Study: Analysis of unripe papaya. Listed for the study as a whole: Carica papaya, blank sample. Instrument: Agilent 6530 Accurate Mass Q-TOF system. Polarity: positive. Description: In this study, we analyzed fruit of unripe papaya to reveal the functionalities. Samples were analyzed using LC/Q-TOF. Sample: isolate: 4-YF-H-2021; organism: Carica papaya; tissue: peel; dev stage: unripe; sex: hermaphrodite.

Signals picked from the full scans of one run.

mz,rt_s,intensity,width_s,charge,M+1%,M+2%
182.980,1166,1.8e3,15,-,-,-
151.042,1166,1.3e3,9,-,-,-
124.963,1167,1.3e3,21,-,-,-
133.013,1167,1.5e3,16,-,-,-
158.002,1168,2.1e3,9,-,-,-
121.139,1169,1.6e3,9,-,-,-
88.933,1170,1.2e3,7,-,-,-
175.977,1170,1.5e3,8,-,-,-
238.681,1171,1.8e3,16,-,-,-
207.086,1172,1.2e3,7,-,-,-
128.951,1173,1.6e3,28,-,-,-
107.073,1175,1.5e3,3,-,-,-
272.221,1175,1.2e3,4,-,-,-
122.053,1176,2.9e3,21,-,-,-
113.963,1178,1.5e3,40,-,-,-
238.681,1179,1.3e3,8,-,-,-
182.978,1182,1.9e3,14,-,-,-
175.976,1183,1.2e3,11,-,-,-
924.014,1183,3.0e3,21,-,-,-
158.001,1184,2.3e3,46,-,-,-
253.185,1184,1.1e3,2,-,-,-
87.925,1185,1.7e3,11,-,-,-
238.681,1187,1.2e3,3,-,-,-
182.977,1190,1.3e3,2,-,-,-
175.975,1190,1.3e3,9,-,-,-
131.930,1193,1.3e3,44,-,-,-
182.981,1193,1.5e3,8,-,-,-
475.353,1194,1.2e3,9,-,-,-
111.984,1194,1.3e3,65,-,-,-
238.681,1195,1.2e3,9,-,-,-
109.944,1197,1.2e3,39,-,-,-
175.976,1198,1.2e3,5,-,-,-
182.981,1200,1.4e3,8,-,-,-
924.014,1201,2.9e3,21,-,-,-
355.150,1203,1.4e3,4,-,-,-
175.975,1203,1.3e3,2,-,-,-
124.962,1204,1.2e3,13,-,-,-
252.177,1204,2.3e3,5,-,-,-
158.003,1204,1.5e3,1,-,-,-
503.347,1205,1.3e3,4,-,-,-
128.953,1206,1.4e3,14,-,-,-
238.682,1206,1.3e3,3,-,-,-
218.211,1206,2.5e3,5,-,-,-
140.954,1208,2.1e3,3,-,-,-
175.976,1209,1.4e3,25,-,-,-
113.963,1210,1.5e3,24,-,-,-
182.981,1210,1.4e3,3,-,-,-
128.952,1211,1.4e3,22,-,-,-
88.932,1211,1.3e3,3,-,-,-
96.961,1212,1.4e3,14,-,-,-
182.978,1213,1.3e3,2,-,-,-
309.226,1214,1.6e3,10,-,-,-
182.982,1214,1.3e3,2,-,-,-
182.976,1216,1.3e3,1,-,-,-
131.930,1218,1.4e3,40,-,-,-
207.158,1219,2.7e3,7,-,-,-
182.980,1219,1.5e3,7,-,-,-
694.140,1221,1.2e3,14,-,-,-
184.115,1224,1.2e3,17,-,-,-
238.682,1225,1.2e3,11,-,-,-
182.975,1226,1.2e3,4,-,-,-
475.352,1227,1.5e3,9,-,-,-
111.983,1230,1.2e3,13,-,-,-
129.054,1232,2.1e3,14,-,-,-
101.062,1233,1.6e3,8,-,-,-
182.980,1233,1.5e3,3,-,-,-
128.951,1233,1.2e3,6,-,-,-
109.945,1237,1.4e3,7,-,-,-
122.053,1239,3.0e3,21,-,-,-
121.138,1239,1.7e3,18,-,-,-
175.975,1241,1.3e3,10,-,-,-
924.014,1242,2.8e3,21,-,-,-
107.072,1244,1.4e3,5,-,-,-
88.932,1244,1.1e3,4,-,-,-
251.184,1245,1.6e3,4,-,-,-
158.001,1245,1.7e3,40,-,-,-
111.983,1245,1.3e3,5,-,-,-
184.115,1245,1.3e3,7,-,-,-
182.978,1247,1.3e3,4,-,-,-
96.961,1247,1.3e3,38,-,-,-
140.955,1249,1.8e3,2,-,-,-
184.115,1250,1.5e3,15,-,-,-
182.981,1250,1.2e3,2,-,-,-
99.926,1250,1.2e3,12,-,-,-
128.952,1252,1.3e3,24,-,-,-
182.977,1252,1.2e3,3,-,-,-
924.014,1257,2.6e3,21,-,-,-
182.979,1258,1.8e3,11,-,-,-
131.930,1258,1.4e3,21,-,-,-
223.064,1259,1.3e3,18,-,-,-
154.968,1259,1.2e3,3,-,-,-
694.142,1259,1.1e3,6,-,-,-
238.180,1260,2.3e3,10,-,-,-
109.944,1260,1.2e3,20,-,-,-
107.072,1261,1.2e3,13,-,-,-
495.379,1261,2.2e3,5,-,-,-
103.955,1263,1.2e3,9,-,-,-
128.951,1263,1.7e3,6,-,-,-
184.115,1264,1.7e3,9,-,-,-
238.181,1267,1.7e3,5,-,-,-
342.263,1268,2.3e3,5,-,-,-
131.929,1268,1.4e3,22,-,-,-
171.148,1269,1.9e3,9,-,-,-
182.980,1269,1.5e3,5,-,-,-
157.999,1272,1.5e3,2,-,-,-
113.963,1272,1.5e3,56,-,-,-
128.952,1276,1.6e3,4,-,-,-
184.114,1277,1.4e3,13,-,-,-
59.052,1281,1.2e3,11,-,-,-
99.925,1281,1.4e3,7,-,-,-
223.065,1282,1.2e3,15,-,-,-
103.956,1282,1.2e3,3,-,-,-
140.953,1282,2.3e3,24,-,-,-
122.053,1287,2.9e3,21,-,-,-
109.944,1287,1.3e3,47,-,-,-
924.014,1288,2.7e3,21,-,-,-
124.963,1290,1.2e3,7,-,-,-
111.984,1292,1.2e3,36,-,-,-
182.978,1294,1.6e3,3,-,-,-
158.001,1294,1.6e3,28,-,-,-
128.952,1294,1.4e3,13,-,-,-
924.015,1299,2.7e3,21,-,-,-
121.139,1299,1.8e3,16,-,-,-
223.063,1299,1.5e3,7,-,-,-
182.983,1300,1.3e3,3,-,-,-
182.979,1301,1.5e3,14,-,-,-
223.064,1301,1.2e3,2,-,-,-
175.976,1304,1.2e3,24,-,-,-
128.952,1305,1.3e3,38,-,-,-
238.180,1308,2.0e3,9,-,-,-
182.977,1310,1.3e3,3,-,-,-
223.064,1313,1.5e3,11,-,-,-
158.001,1315,1.4e3,18,-,-,-
140.954,1316,2.0e3,41,-,-,-
238.180,1319,1.7e3,37,-,-,-
223.065,1320,1.9e3,4,-,-,-
182.983,1324,1.5e3,3,-,-,-
182.979,1325,1.4e3,3,-,-,-
282.227,1327,1.2e3,4,-,-,-
265.200,1327,1.9e3,6,-,-,-
111.984,1328,1.3e3,40,-,-,-
924.014,1329,2.7e3,21,-,-,-
124.963,1329,1.3e3,22,-,-,-
113.963,1332,1.4e3,12,-,-,-
182.981,1332,1.7e3,1,-,-,-
105.034,1333,1.3e3,6,-,-,-
223.063,1334,1.8e3,19,-,-,-
158.001,1337,1.3e3,9,-,-,-
115.074,1337,1.3e3,2,-,-,-
175.096,1337,2.8e3,10,-,-,-
128.950,1338,1.2e3,3,-,-,-
111.045,1339,2.6e3,9,-,-,-
115.076,1339,1.6e3,4,-,-,-
101.070,1340,1.4e3,8,-,-,-
182.981,1341,1.5e3,6,-,-,-
128.952,1343,1.3e3,7,-,-,-
158.001,1344,1.2e3,6,-,-,-
217.106,1344,1.5e3,13,-,-,-
924.016,1345,2.4e3,6,-,-,-
182.982,1345,1.4e3,1,-,-,-
122.053,1346,3.0e3,21,-,-,-
182.979,1347,1.5e3,10,-,-,-
238.182,1348,1.4e3,7,-,-,-
87.925,1348,1.6e3,32,-,-,-
158.001,1348,1.1e3,9,-,-,-
121.138,1349,2.1e3,18,-,-,-
163.132,1350,2.3e3,35,-,-,-
163.075,1350,1.2e3,11,-,-,-
238.180,1351,1.7e3,9,-,-,-
123.045,1353,1.4e3,10,-,-,-
109.944,1355,1.2e3,75,-,-,-
140.953,1357,1.8e3,9,-,-,-
182.980,1358,1.5e3,7,-,-,-
87.925,1358,1.2e3,16,-,-,-
113.963,1359,1.3e3,31,-,-,-
182.976,1359,1.2e3,3,-,-,-
103.956,1359,1.2e3,8,-,-,-
247.244,1360,2.1e3,4,-,-,-
217.109,1360,1.2e3,1,-,-,-
182.981,1360,1.3e3,1,-,-,-
223.066,1360,1.3e3,2,-,-,-
124.963,1361,1.2e3,5,-,-,-
140.954,1362,1.7e3,4,-,-,-
238.178,1362,1.2e3,4,-,-,-
924.014,1363,2.5e3,15,-,-,-
140.954,1366,1.8e3,25,-,-,-
182.980,1367,1.4e3,4,-,-,-
163.075,1372,1.4e3,12,-,-,-
101.071,1374,1.2e3,4,-,-,-
124.963,1377,1.3e3,16,-,-,-
217.107,1377,1.2e3,17,-,-,-
158.000,1378,1.2e3,11,-,-,-
111.984,1380,1.3e3,8,-,-,-
101.072,1380,1.3e3,11,-,-,-
238.179,1381,1.3e3,2,-,-,-
163.132,1382,2.0e3,40,-,-,-
59.053,1382,1.2e3,4,-,-,-
113.963,1384,1.2e3,15,-,-,-
182.977,1385,1.5e3,11,-,-,-
238.180,1386,1.2e3,9,-,-,-
